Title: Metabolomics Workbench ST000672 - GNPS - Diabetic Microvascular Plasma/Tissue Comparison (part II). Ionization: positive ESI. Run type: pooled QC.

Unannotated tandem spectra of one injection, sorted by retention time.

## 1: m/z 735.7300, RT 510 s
```
88.1135[27]
184.0731[43]
185.0763[8]
262.2537[4]
612.6011[1]
630.6158[20]
648.6232[8]
733.3822[1]
735.7289[100]
```

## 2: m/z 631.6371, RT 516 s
```
250.2525[8]
251.2544[6]
262.2526[100]
263.2560[79]
280.2638[15]
281.2659[10]
369.3918[3]
601.6084[10]
613.6078[35]
```

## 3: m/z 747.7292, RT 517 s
```
184.0727[4]
262.2516[20]
612.6034[9]
630.6148[100]
648.6232[32]
747.7291[25]
```

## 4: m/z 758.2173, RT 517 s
```
147.0671[2]
184.0732[25]
207.0298[1]
221.0836[3]
281.0507[13]
326.9697[1]
341.0152[6]
355.0679[4]
415.0351[4]
429.0876[9]
503.1021[9]
503.1304[1]
758.2132[100]
```

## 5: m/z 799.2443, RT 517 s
```
59.0635[12]
121.1023[3]
132.1361[3]
149.0225[19]
163.1511[2]
167.0306[5]
184.0739[61]
279.1617[9]
280.1584[5]
322.1963[3]
391.2819[51]
392.2856[58]
628.5308[2]
654.6127[2]
735.5457[3]
740.5458[6]
760.5781[21]
778.6410[5]
780.5384[9]
781.4990[5]
781.6252[3]
782.5579[26]
782.5922[4]
782.6279[3]
784.5689[5]
797.0325[4]
799.2490[100]
```

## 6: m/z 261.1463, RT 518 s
```
98.9747[100]
99.9787[20]
140.0025[32]
141.0010[5]
141.0097[5]
141.0375[18]
158.9962[28]
159.0344[40]
159.9968[37]
160.0416[12]
200.0708[12]
201.0903[6]
```

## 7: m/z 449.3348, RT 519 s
```
59.0633[58]
419.3435[3]
419.3749[3]
428.3387[2]
449.3386[100]
```

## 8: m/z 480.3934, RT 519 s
```
84.0833[4]
88.1141[100]
89.1156[40]
344.9255[4]
411.3233[10]
420.3173[5]
420.3404[7]
429.8277[4]
463.3812[8]
480.3975[86]
```

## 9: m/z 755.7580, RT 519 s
```
59.0626[1]
88.1130[23]
146.9911[1]
184.0736[2]
363.2788[4]
409.3677[2]
453.3446[2]
468.3834[2]
481.3795[3]
576.4982[4]
577.5153[2]
578.5475[3]
580.5397[3]
632.6263[2]
650.6198[4]
650.6458[7]
668.6409[10]
668.6649[5]
673.6155[2]
673.6283[3]
737.5839[1]
737.5952[4]
755.7600[100]
```

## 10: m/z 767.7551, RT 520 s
```
132.1385[12]
184.0718[7]
300.2886[3]
625.5161[4]
626.5133[27]
632.6354[4]
650.6432[38]
668.6533[100]
767.7457[19]
```

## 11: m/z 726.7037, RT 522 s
```
59.0648[43]
88.1138[74]
184.0709[13]
197.0828[9]
219.2163[5]
235.0954[57]
275.1314[9]
337.2710[11]
361.2697[6]
362.2731[12]
364.2671[7]
381.3364[6]
390.2825[14]
414.2626[6]
453.3518[7]
542.4911[9]
543.4861[56]
585.5142[37]
602.4182[7]
607.5631[9]
627.5461[6]
628.5281[10]
639.4860[6]
666.4913[6]
666.5696[10]
667.4787[100]
668.6468[32]
685.4178[29]
690.6885[17]
691.6166[20]
694.5162[6]
708.6749[13]
709.5100[10]
709.6021[10]
709.6266[10]
```

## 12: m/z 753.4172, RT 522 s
```
59.0621[13]
88.1138[58]
100.1155[12]
118.1281[9]
295.3192[21]
340.0072[31]
361.2661[100]
361.3828[53]
362.2710[71]
363.0733[24]
379.3930[65]
385.2630[33]
392.2981[74]
393.2745[16]
413.2664[34]
485.2722[9]
612.5453[75]
672.2444[22]
694.5144[44]
735.5558[79]
```

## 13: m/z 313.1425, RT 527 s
```
91.0559[81]
121.0348[5]
149.0234[100]
205.0825[34]
296.1938[10]
313.1428[40]
```

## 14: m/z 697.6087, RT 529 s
```
59.0635[12]
134.1099[6]
135.1129[3]
261.1527[6]
264.2671[17]
265.2714[54]
282.2729[18]
370.3539[23]
577.4862[26]
578.5364[19]
582.5437[100]
599.4972[59]
616.6400[7]
634.6312[92]
634.6440[13]
647.4949[20]
652.6367[58]
652.6722[10]
662.5670[27]
662.6106[27]
665.5093[55]
665.5494[14]
669.5527[21]
680.4571[7]
680.6044[21]
```

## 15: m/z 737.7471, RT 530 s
```
88.1135[31]
264.2674[4]
282.2791[1]
614.6180[2]
632.6326[24]
650.6387[8]
737.7463[100]
```

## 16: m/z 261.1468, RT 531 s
```
54.9873[7]
98.9768[100]
99.9800[18]
140.0034[18]
141.0089[21]
141.0411[9]
158.9938[5]
159.0346[54]
160.0384[12]
201.0600[28]
202.1125[8]
219.1194[6]
```

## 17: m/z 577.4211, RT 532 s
```
97.1044[1]
109.0990[1]
147.1136[2]
149.1303[2]
151.0716[4]
161.1320[3]
169.0878[1]
197.0800[26]
229.1931[3]
237.1116[5]
245.2227[3]
263.1270[2]
413.2641[2]
477.3337[1]
577.4248[100]
```

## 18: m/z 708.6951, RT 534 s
```
59.0634[17]
264.2691[1]
265.2507[1]
407.3167[2]
409.3302[40]
411.3459[13]
435.3453[16]
437.3600[2]
575.4992[17]
603.5321[27]
631.5350[3]
632.6306[5]
691.5781[2]
706.4390[1]
708.6912[100]
```

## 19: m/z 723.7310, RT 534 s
```
74.0979[10]
264.2658[12]
282.2769[3]
423.3450[2]
607.3931[5]
614.6227[7]
632.6331[79]
650.6345[23]
663.4423[10]
663.4739[11]
706.4818[5]
706.5158[4]
723.7327[100]
```

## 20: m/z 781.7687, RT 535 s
```
132.1387[100]
184.0733[26]
578.5145[6]
598.4792[7]
598.4980[4]
699.6141[6]
722.4847[15]
722.5465[10]
746.6118[17]
746.6545[3]
781.7686[93]
```

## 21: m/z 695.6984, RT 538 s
```
264.2679[7]
337.2745[15]
338.2769[14]
397.3697[19]
398.3692[24]
580.5354[66]
632.6295[18]
650.6451[9]
660.5987[100]
677.6607[8]
678.6038[6]
695.7050[7]
```

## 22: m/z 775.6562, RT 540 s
```
59.0630[4]
184.0723[16]
262.2519[19]
280.2617[5]
385.2776[5]
386.2778[5]
390.2725[3]
391.2846[5]
429.3397[6]
430.3356[5]
576.5073[3]
634.5393[3]
640.6351[7]
658.6487[100]
676.6589[40]
715.4377[4]
```

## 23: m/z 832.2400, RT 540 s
```
184.0732[4]
207.0311[1]
221.0836[4]
266.9977[1]
281.0504[8]
295.1064[1]
326.9634[1]
341.0182[3]
355.0688[26]
400.9803[1]
415.0351[3]
429.0856[4]
489.0508[1]
503.1049[4]
575.5032[3]
577.1237[2]
815.2100[1]
832.2368[100]
```

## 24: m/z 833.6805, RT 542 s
```
184.0718[100]
185.0789[5]
355.0701[11]
356.0689[10]
429.0858[5]
548.4614[3]
575.5135[3]
576.4995[9]
578.5254[4]
599.4830[4]
650.5185[7]
650.5413[4]
692.6490[5]
774.4658[5]
774.5177[10]
775.6263[6]
815.6960[4]
```

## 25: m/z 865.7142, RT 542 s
```
184.0744[2]
548.4794[1]
549.4889[1]
550.4925[2]
573.4824[1]
573.5221[1]
574.4916[2]
575.4987[1]
576.5071[3]
682.6415[10]
805.5877[1]
806.6368[17]
807.5679[14]
830.7277[4]
830.7562[1]
848.7281[1]
862.9536[1]
865.7076[100]
```

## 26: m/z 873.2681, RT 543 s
```
59.0619[5]
184.0725[46]
185.0784[8]
574.4605[5]
575.5079[4]
576.4683[6]
625.5030[4]
786.6055[17]
814.6284[7]
815.6920[100]
855.6858[5]
855.7429[13]
873.2648[57]
```

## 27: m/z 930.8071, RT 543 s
```
59.0641[7]
88.1133[23]
184.0728[9]
185.0718[4]
293.2078[22]
577.5097[11]
599.4948[6]
603.5364[72]
613.4851[5]
615.4836[11]
615.5164[5]
627.5326[8]
629.4734[68]
629.4921[18]
631.4888[100]
633.4635[9]
633.5108[35]
633.5449[5]
639.4824[5]
657.5016[9]
781.5534[5]
805.5477[5]
833.5151[7]
843.7234[22]
848.6108[5]
870.6379[5]
871.7064[13]
872.6952[43]
877.7293[10]
879.7382[21]
895.6279[11]
895.6902[9]
895.7400[26]
913.7005[8]
913.7335[29]
913.7726[8]
```

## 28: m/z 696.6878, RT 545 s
```
60.0470[1]
264.2678[2]
265.2520[2]
282.2814[4]
300.2860[3]
313.2675[7]
313.2916[1]
339.2961[1]
369.3354[2]
369.3538[2]
395.3114[2]
397.3282[12]
423.3456[7]
423.3888[6]
523.4519[3]
549.4767[1]
577.5212[11]
581.5455[11]
591.5320[2]
605.5476[2]
660.6631[4]
661.6153[15]
678.6725[36]
678.7106[6]
679.6072[4]
696.6793[100]
```

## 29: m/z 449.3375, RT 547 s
```
59.0636[52]
102.1266[2]
449.3380[100]
```

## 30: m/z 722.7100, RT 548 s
```
59.0636[8]
184.0752[11]
263.2385[3]
339.2867[8]
364.2575[7]
407.3109[9]
409.3211[4]
421.3318[37]
423.3473[24]
423.3767[12]
425.3624[35]
425.4059[3]
449.3500[8]
451.3744[14]
477.3893[6]
479.4142[8]
481.4250[3]
491.4096[4]
521.4552[6]
549.4736[3]
549.4925[4]
551.5060[7]
581.5252[3]
603.5372[69]
617.5532[6]
617.5712[3]
624.4814[3]
646.6424[3]
687.6239[26]
687.7027[6]
704.6784[7]
705.4813[7]
705.5798[6]
705.6190[10]
705.6678[3]
722.7076[100]
```

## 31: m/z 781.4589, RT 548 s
```
88.1127[50]
100.1074[8]
123.1197[6]
167.0716[7]
182.0833[65]
184.0726[90]
204.1837[5]
248.1248[39]
407.4318[23]
475.3199[10]
500.4679[13]
576.4944[18]
598.4825[30]
598.5302[28]
627.5455[22]
699.5491[15]
721.6337[15]
722.4829[100]
722.5383[10]
746.6295[92]
764.6667[21]
```

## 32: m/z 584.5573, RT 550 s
```
283.2613[76]
311.2951[100]
371.2230[4]
497.2822[16]
507.3268[5]
507.3517[4]
549.3788[4]
584.5611[95]
```

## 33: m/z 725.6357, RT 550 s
```
59.0640[6]
88.1190[2]
335.1282[7]
355.2096[2]
361.2734[5]
362.2837[8]
364.2559[4]
364.2729[2]
365.2698[3]
379.3352[2]
413.2543[3]
453.3831[3]
468.4156[4]
473.3267[3]
480.4156[3]
521.1968[3]
542.4727[8]
542.4918[21]
542.5190[2]
584.5069[3]
606.5793[2]
627.5139[4]
665.4453[3]
665.4611[6]
666.4799[48]
725.6318[100]
```

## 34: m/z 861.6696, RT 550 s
```
149.1317[2]
171.1188[2]
184.0752[2]
197.0788[4]
197.0912[2]
235.0969[2]
243.2093[2]
311.2629[1]
397.3889[1]
398.3846[2]
430.3169[1]
547.4664[2]
548.4667[4]
548.4975[2]
549.4844[1]
562.4462[1]
572.4739[1]
574.4924[2]
578.5353[2]
587.4366[2]
588.4683[2]
589.4141[1]
590.4794[1]
601.5037[1]
602.5121[2]
602.5461[2]
616.4824[2]
648.5034[1]
760.5816[7]
811.6470[2]
843.6956[4]
843.7207[1]
843.7626[1]
844.6674[2]
844.7126[10]
861.6783[100]
```

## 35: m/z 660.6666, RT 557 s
```
163.1499[1]
197.0823[4]
198.0785[1]
211.0943[1]
252.2714[1]
264.2692[22]
282.2762[2]
282.2901[1]
292.3041[1]
396.4333[1]
642.5087[1]
642.6492[8]
660.6600[100]
```

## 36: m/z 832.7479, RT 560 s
```
88.1123[27]
124.9988[4]
184.0735[100]
186.0836[6]
221.0857[8]
281.0553[10]
341.0037[4]
355.0713[10]
356.0696[5]
521.4612[8]
547.4537[4]
559.4333[4]
573.4855[5]
575.4672[4]
575.5028[58]
577.5148[5]
601.5061[5]
601.5269[7]
603.5318[12]
603.5588[4]
604.5319[12]
627.5271[6]
647.6141[6]
649.5031[24]
670.6324[17]
691.6381[14]
691.6594[30]
691.6868[7]
745.5985[8]
772.5042[6]
773.4896[20]
773.5289[9]
817.6082[51]
830.0101[6]
```

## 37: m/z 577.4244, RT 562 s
```
109.1024[1]
135.1209[1]
149.1337[2]
154.0607[1]
163.1471[1]
175.1445[1]
177.1613[1]
189.1660[1]
197.0807[33]
211.0954[1]
231.2115[1]
237.1139[3]
251.1257[2]
263.1363[1]
299.1646[1]
381.3452[1]
393.3557[1]
495.3515[1]
527.3979[1]
545.3933[3]
559.4131[4]
575.5924[1]
577.4222[100]
```

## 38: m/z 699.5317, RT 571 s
```
147.1176[1]
149.1395[1]
165.1591[1]
177.1593[1]
197.0812[11]
205.0937[1]
237.1142[2]
313.2731[5]
314.2802[6]
342.3103[1]
425.4006[3]
426.3997[6]
535.3824[2]
579.5200[2]
579.5434[1]
601.5238[5]
664.6266[22]
667.5144[2]
681.5352[1]
682.6434[2]
699.5298[100]
```

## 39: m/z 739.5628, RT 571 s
```
197.0806[15]
313.2660[3]
314.2766[2]
367.3266[2]
413.2748[2]
437.3651[5]
438.3663[3]
439.3742[17]
440.3822[23]
465.3951[19]
466.3968[33]
467.4102[9]
468.4127[23]
493.4224[7]
494.4308[17]
495.4391[12]
496.4417[10]
521.4492[8]
522.4547[13]
523.4720[8]
524.4728[13]
549.4849[4]
550.4905[14]
552.4996[7]
577.5172[9]
578.5200[30]
598.4781[2]
598.5051[2]
605.5589[3]
606.5524[9]
624.4808[3]
707.4905[4]
721.7255[5]
722.4723[2]
722.6305[3]
739.5602[100]
```

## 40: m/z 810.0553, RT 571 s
```
88.1138[23]
143.0849[5]
184.0738[100]
185.0791[4]
552.5007[5]
625.4951[5]
625.5234[10]
626.5881[15]
627.5413[25]
727.0460[13]
733.4823[8]
750.5478[8]
750.5693[33]
751.5241[11]
774.7785[11]
807.0897[8]
807.1739[8]
```
